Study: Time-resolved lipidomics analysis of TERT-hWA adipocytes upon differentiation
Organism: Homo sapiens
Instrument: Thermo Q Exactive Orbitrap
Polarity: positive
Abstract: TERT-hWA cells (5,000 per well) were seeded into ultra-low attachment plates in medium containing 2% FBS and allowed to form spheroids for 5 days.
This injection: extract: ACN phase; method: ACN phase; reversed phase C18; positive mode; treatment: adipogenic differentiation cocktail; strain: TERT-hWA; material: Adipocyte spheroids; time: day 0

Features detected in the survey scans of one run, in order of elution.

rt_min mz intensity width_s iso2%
4.25 430.390 2.0e5 16 -
4.25 384.253 2.0e5 8 -
4.29 623.453 7.0e5 11 -
4.34 601.440 8.0e5 13 -
4.34 496.421 5.1e5 16 -
4.34 546.343 2.6e5 8 -
4.38 554.176 6.1e5 11 28
4.38 582.208 2.7e5 11 -
4.43 579.427 8.6e5 11 -
4.43 452.395 5.7e5 38 -
4.47 557.414 9.4e5 11 -
4.47 587.374 3.8e5 11 -
4.47 622.411 3.7e5 11 -
4.47 605.384 3.0e5 11 -
4.47 256.264 2.9e5 13 -
4.52 535.401 1.1e6 11 -
4.52 530.385 2.3e5 11 -
4.56 408.369 5.6e5 46 -
4.61 513.388 8.8e5 11 -
4.65 524.372 9.8e5 19 4
4.65 491.374 7.9e5 11 -
4.65 964.715 1.8e5 8 -
4.69 364.342 4.7e5 35 -
4.74 469.361 6.1e5 11 -
4.74 482.325 2.1e5 13 -
4.74 920.689 1.7e5 11 -
4.78 431.385 4.3e5 8 -
4.78 447.348 3.8e5 11 -
4.78 408.310 3.3e5 16 -
4.78 393.290 2.5e5 24 -
4.78 876.662 2.4e5 11 -
4.87 832.636 3.0e5 11 -
4.87 353.248 2.4e5 8 -
4.87 374.222 2.4e5 11 -
4.96 788.610 2.9e5 11 -
4.96 533.719 1.7e5 8 -
5.00 744.584 3.3e5 11 -
5.00 769.547 2.3e5 11 -
5.00 519.043 1.8e5 11 -
5.05 747.534 3.4e5 8 -
5.05 406.329 1.7e5 123 -
5.09 725.521 4.0e5 13 -
5.09 700.557 3.0e5 11 -
5.14 703.508 5.5e5 13 -
5.14 431.385 3.8e5 11 -
5.18 656.531 2.6e5 11 -
5.22 681.495 6.1e5 13 -
5.27 659.482 6.4e5 11 -
5.27 466.329 1.8e5 11 -
5.31 637.469 6.6e5 11 -
5.31 612.505 2.2e5 11 -
5.36 628.195 8.6e5 11 33
5.36 615.456 7.6e5 13 -
5.36 656.226 1.7e5 13 -
5.40 472.379 2.1e5 80 -
5.40 568.478 1.9e5 11 -
5.44 284.295 7.1e5 19 -
5.44 593.442 7.0e5 13 -
5.44 634.447 6.1e5 11 -
5.44 571.379 3.3e5 11 -
5.44 300.896 2.5e5 508 -
5.49 571.429 6.3e5 11 -
5.49 606.415 1.9e5 11 -
5.49 611.371 1.8e5 11 -
5.53 549.416 5.8e5 13 -
5.62 413.266 9.7e6 78 4
5.62 803.543 7.0e5 48 15
5.62 527.403 4.6e5 11 -
5.67 429.241 2.2e6 78 6
5.67 454.293 4.3e5 80 -
5.67 505.390 4.0e5 13 -
5.67 358.251 2.2e5 915 -
5.71 436.342 2.0e7 64 5
5.71 391.284 2.0e7 56 -
5.71 492.405 5.9e5 38 -
5.71 590.397 4.9e5 54 -
5.71 422.327 4.5e5 72 -
5.71 450.358 2.7e5 46 -
5.76 483.377 3.1e5 11 -
5.76 322.186 2.0e5 1100 -
5.80 416.374 8.2e6 14 3
5.80 371.316 7.2e6 14 3
5.80 393.298 5.2e6 14 4
5.80 388.342 3.4e6 14 3
5.80 409.272 6.6e5 14 -
5.80 783.575 4.2e5 14 -
5.80 402.358 2.4e5 22 -
5.85 368.883 2.2e5 495 -
5.85 461.364 1.7e5 11 -
5.94 545.340 3.4e5 54 -
5.94 401.342 2.2e5 11 -
5.99 562.366 2.8e5 54 -
6.08 478.178 2.7e5 43 21
6.08 538.145 1.8e5 43 26
6.08 567.321 1.7e5 57 -
6.12 504.360 3.7e6 54 6
6.16 476.329 2.5e6 54 6
6.16 459.303 8.6e5 54 -
6.16 481.285 8.2e5 49 -
6.16 560.423 2.8e5 51 -
6.16 436.871 1.7e5 463 -
6.21 497.259 2.4e5 54 -
6.26 702.214 5.3e5 13 43
6.30 983.565 2.4e5 19 25
6.34 368.425 4.0e5 40 -
6.43 419.316 1.5e6 59 4
6.43 457.272 3.3e5 51 -
6.48 464.374 1.4e6 64 -
6.48 441.298 1.2e6 59 5
6.61 548.387 1.3e6 11 -
6.61 503.329 8.9e5 11 -
6.61 520.356 5.5e5 11 -
6.61 525.311 2.0e5 11 -
6.61 442.332 1.9e5 48 -
6.83 312.326 2.5e5 29 -
6.92 338.342 2.8e6 13 -
6.92 478.390 6.0e5 51 5
6.92 455.314 5.6e5 37 -
6.92 433.332 5.3e5 42 -
6.92 360.324 3.4e5 11 -
7.05 575.374 2.6e5 11 -
7.14 612.164 2.1e5 21 40
7.18 552.197 9.4e5 29 31
7.18 776.233 4.1e5 13 53
7.50 447.347 4.8e6 40 5
7.50 492.405 4.1e6 43 6
7.50 469.329 4.1e6 40 5
7.50 485.303 1.1e6 40 7
7.77 576.405 4.2e5 11 -
7.77 470.421 3.0e5 48 -
7.81 425.363 4.1e5 48 -
7.90 461.363 5.8e5 35 -
7.90 483.345 5.6e5 32 -
7.90 506.421 4.8e5 32 -
8.03 902.577 1.8e5 13 -
8.21 516.427 3.0e5 21 -
8.21 850.252 2.8e5 11 59
8.21 521.382 2.5e5 21 -
8.34 462.362 2.6e5 21 -
8.34 255.059 2.2e5 382 -
8.34 467.317 2.1e5 21 -
8.34 490.393 1.9e5 19 -
8.39 626.216 1.2e6 16 39
8.47 847.604 3.4e5 13 -
8.47 675.544 3.3e5 21 8
8.52 553.391 3.3e5 13 -
8.52 531.409 2.2e5 13 -
8.61 701.560 5.5e5 30 10
8.75 759.588 4.4e6 13 12
8.75 570.548 1.1e6 13 8
8.75 764.544 8.7e5 13 10
8.75 742.562 6.1e5 13 11
8.75 786.526 4.8e5 13 -
8.75 755.558 3.9e5 16 -
8.75 704.523 2.9e5 32 11
8.75 758.584 2.7e5 13 -
8.75 854.513 1.9e5 13 -
8.83 1194.820 2.2e5 13 -
8.97 730.539 5.3e5 45 -
9.01 806.570 1.1e6 27 -
9.06 780.555 9.9e5 24 -
9.06 756.555 4.9e5 67 -
9.19 689.560 4.0e5 24 10
9.19 764.522 1.7e5 13 -
9.23 904.592 1.2e6 13 18
9.23 909.547 3.8e5 13 -
9.23 627.536 2.2e5 13 -
9.23 924.271 1.9e5 11 74
9.23 931.529 1.7e5 13 -
9.45 718.539 2.9e5 43 -
9.45 544.458 2.3e5 16 -
9.45 549.413 1.9e5 16 -
9.50 752.489 1.4e6 11 14
9.50 353.248 4.4e5 11 -
9.50 443.280 3.3e5 13 -
9.50 547.400 3.2e5 13 -
9.50 569.382 2.5e5 13 -
9.50 832.586 2.4e5 27 -
9.50 383.222 2.2e5 11 -
9.50 757.444 1.8e5 11 -
9.54 700.235 6.4e5 13 43
9.54 744.554 3.1e5 43 -
9.68 536.166 1.7e6 19 32
9.81 748.527 2.3e5 21 -
9.85 738.647 1.8e7 21 11
9.85 703.575 8.3e6 24 11
9.85 760.629 2.0e6 21 12
9.85 725.557 8.9e5 21 10
9.85 737.641 7.3e5 21 -
9.85 722.512 5.6e5 13 -
9.85 828.616 3.3e5 19 -
9.90 808.585 3.4e6 27 -
9.90 782.569 2.9e6 24 -
9.90 706.538 1.5e6 24 11
9.90 834.601 5.0e5 30 -
9.90 830.567 3.3e5 24 -
9.90 739.597 2.5e5 24 -
9.94 804.551 2.9e5 22 -
10.03 766.538 6.3e5 16 -
10.03 729.591 1.7e5 24 -
10.08 732.554 5.3e6 38 12
10.08 740.523 1.8e5 14 -
10.08 755.541 1.8e5 57 -
10.13 758.569 6.7e6 38 12
10.13 784.584 4.2e6 35 13
10.13 780.551 5.5e5 46 -
10.31 742.537 1.9e5 41 -
10.35 509.504 5.5e5 16 -
10.35 748.528 2.9e5 16 -
10.35 531.486 2.6e5 16 -
10.35 554.562 2.3e5 16 -
10.40 685.551 1.9e5 60 -
10.44 705.591 1.7e6 24 10
10.49 753.613 1.5e8 24 11
10.49 775.594 1.7e7 22 10
10.49 752.607 9.2e6 24 -
10.49 843.582 3.4e6 19 11
10.49 776.096 1.4e6 16 -
10.49 810.599 1.3e6 38 14
10.49 764.602 8.6e5 16 -
10.49 911.569 5.3e5 24 17
10.49 833.551 3.9e5 22 31
10.49 979.557 2.7e5 24 -
10.49 727.570 2.6e5 19 -
10.49 842.576 2.0e5 22 -
10.49 860.570 2.0e5 22 -
10.49 1047.547 1.8e5 24 -
10.49 810.088 1.7e5 16 -
10.53 753.670 5.9e5 24 13
10.53 753.705 3.7e5 22 -
10.53 751.600 3.0e5 24 -
10.53 753.724 1.8e5 27 -
10.57 746.570 2.2e6 33 12
10.57 772.584 1.2e6 41 85
10.62 720.554 8.8e5 30 11
10.62 717.590 6.0e5 27 11
10.62 766.536 4.2e5 16 -
10.62 768.549 4.1e5 19 -
10.62 796.586 2.9e5 19 -
10.67 711.566 1.9e6 16 11
10.71 790.559 1.5e6 22 -
10.71 812.541 2.9e5 25 -
10.76 724.528 1.9e6 16 12
10.76 746.511 2.7e5 16 -
10.80 708.511 3.1e7 16 13
10.80 685.435 1.5e7 16 12
10.80 764.573 6.4e6 14 16
10.80 736.543 1.7e6 14 -
10.80 726.462 1.1e6 14 11
10.80 794.605 2.4e5 30 -
10.80 680.419 1.9e5 11 -
10.80 792.603 1.8e5 11 -
10.80 680.541 1.8e5 14 -
10.85 663.454 3.1e7 14 11
10.85 680.480 3.0e7 14 11
10.85 701.409 3.4e6 16 15
10.85 750.561 2.3e6 11 17
10.85 723.509 1.1e6 14 -
10.85 694.496 1.1e6 16 10
10.85 722.529 4.3e5 14 -
10.85 778.590 3.5e5 14 -
10.85 784.530 2.4e5 14 -
10.85 708.576 2.2e5 11 -
10.85 1075.713 2.2e5 14 -
10.85 708.447 2.1e5 14 -
10.85 721.508 1.9e5 14 -
10.85 708.563 1.7e5 11 -
10.90 610.184 7.8e6 16 40
10.90 768.589 2.6e5 30 -
10.99 834.600 2.8e5 30 -
11.26 786.601 1.4e7 35 13
11.26 731.468 3.2e5 16 -
11.26 876.570 2.4e5 33 -
11.26 550.218 2.0e5 16 -
11.26 532.440 1.9e5 16 -
11.30 808.583 1.3e6 33 -
11.30 560.502 1.3e6 14 7
11.30 538.520 1.2e6 14 7
11.30 750.543 6.6e5 16 -
11.30 537.395 3.2e5 16 -
11.30 520.509 1.9e5 14 -
11.35 760.586 2.6e7 27 12
11.35 782.567 2.4e6 27 -
11.35 744.555 1.2e6 16 -
11.35 850.555 4.8e5 27 14
11.35 766.536 2.1e5 19 -
11.39 810.601 3.2e6 27 -
11.39 836.617 4.9e5 27 -
11.39 832.583 3.1e5 27 -
11.44 734.571 4.9e6 32 11
11.44 718.539 8.7e5 16 -
11.44 731.607 7.5e5 27 11
11.44 756.553 4.4e5 27 -
11.48 738.544 2.4e5 16 -
11.53 768.554 1.7e6 16 13
11.53 790.532 2.2e5 13 -
11.53 794.569 2.0e5 16 -
11.71 752.560 2.2e5 19 -
11.80 776.560 2.3e5 16 -
11.88 638.657 8.0e5 19 11
11.93 537.536 1.3e7 16 7
11.93 559.518 6.6e6 19 7
11.93 582.594 5.2e6 16 8
11.93 575.492 5.8e5 16 -
11.93 624.641 2.9e5 19 -
11.93 610.625 1.8e5 16 -
11.93 568.578 1.8e5 19 -
11.97 800.617 2.4e5 40 -
12.02 684.204 1.2e7 13 50
12.06 812.617 8.7e5 35 -
12.11 770.570 3.2e5 16 -
12.15 774.602 1.3e6 35 -
12.15 744.591 1.8e5 37 -
12.19 752.560 1.8e6 16 12
12.19 702.544 5.3e5 19 12
12.19 774.546 3.0e5 16 -
12.24 778.575 3.0e5 16 -
12.28 748.586 3.5e5 54 12
12.28 679.432 1.7e5 13 -
12.33 744.171 4.1e5 19 53
12.46 746.606 4.2e5 48 -
12.60 624.237 3.7e6 16 41
12.69 814.633 3.8e5 43 23
12.78 720.591 2.3e5 40 -
12.82 811.669 2.9e5 43 15
12.91 746.571 1.4e6 19 -
12.91 810.599 6.0e5 37 -
12.91 768.553 2.6e5 19 -
13.00 788.617 6.9e6 37 13
13.09 759.638 2.0e5 35 -
13.14 548.505 1.6e7 19 8
13.14 569.434 5.9e6 21 9
13.14 576.536 4.8e6 19 9
13.14 553.460 2.1e6 19 8
13.14 762.601 9.4e5 43 12
13.14 475.415 5.0e5 19 -
13.14 562.520 2.6e5 19 -
13.14 531.478 2.4e5 16 -
13.14 785.654 1.8e5 43 -
13.18 780.591 1.7e5 16 -
13.22 758.223 7.4e6 16 58
13.49 565.567 6.4e6 16 8
13.49 587.549 3.8e6 19 8
13.49 610.625 2.2e6 19 9
13.49 666.688 4.0e5 19 -
13.49 603.523 3.1e5 16 -
13.49 643.528 2.3e5 19 -
13.49 638.573 1.7e5 16 -
13.58 818.189 2.2e5 19 64
13.67 730.575 2.5e5 19 -
13.85 698.256 7.1e6 13 51
13.85 726.287 2.0e5 13 50
14.16 813.685 9.3e5 59 -
14.38 832.241 2.1e6 13 65
14.43 647.460 4.2e6 16 11
14.65 787.670 6.4e5 45 16
15.00 772.275 2.9e6 16 58
15.05 593.599 1.1e6 22 9
15.05 615.581 6.9e5 22 9
15.05 638.657 3.9e5 24 -
15.36 906.260 5.1e5 16 83
15.41 801.686 1.7e5 51 -
15.86 430.244 1.9e5 952 -
16.03 846.294 5.4e5 16 72
16.03 816.705 4.2e5 59 -
16.17 815.701 7.7e5 56 -
16.30 980.279 2.0e5 13 82
18.75 317.115 2.0e5 906 -
19.41 351.100 2.8e5 944 -
19.68 705.583 1.7e5 19 -
19.77 498.902 9.1e5 955 -
19.81 566.890 6.1e5 944 -
19.90 624.848 3.3e5 914 -
19.90 760.823 2.0e5 901 -
19.94 770.852 2.1e5 834 -
20.57 359.241 1.7e5 807 -
20.61 905.757 1.8e5 19 -
20.66 634.877 4.2e5 906 -
20.74 879.742 2.5e5 19 -
20.74 874.786 2.4e5 19 -
20.97 692.836 2.7e5 911 -
21.28 702.864 3.0e5 877 -
21.50 907.774 2.4e5 24 -
21.50 902.818 2.3e5 24 -
21.63 881.757 2.0e5 21 -
21.67 876.802 2.5e5 19 -
22.07 556.861 4.3e5 925 -
22.16 430.914 1.4e6 960 -
22.69 546.832 1.8e5 922 -
23.00 515.892 1.8e5 903 -
24.90 314.269 2.0e5 1059 -
25.30 330.220 2.8e5 1310 -
26.89 393.290 2.2e5 313 -
26.98 283.263 4.8e5 1370 -
27.03 545.340 3.7e5 624 -
27.03 354.286 3.5e5 968 -
27.03 255.159 3.2e5 664 -
27.03 475.416 2.1e5 411 -
27.03 363.253 1.9e5 613 -
27.07 391.285 8.8e6 807 -
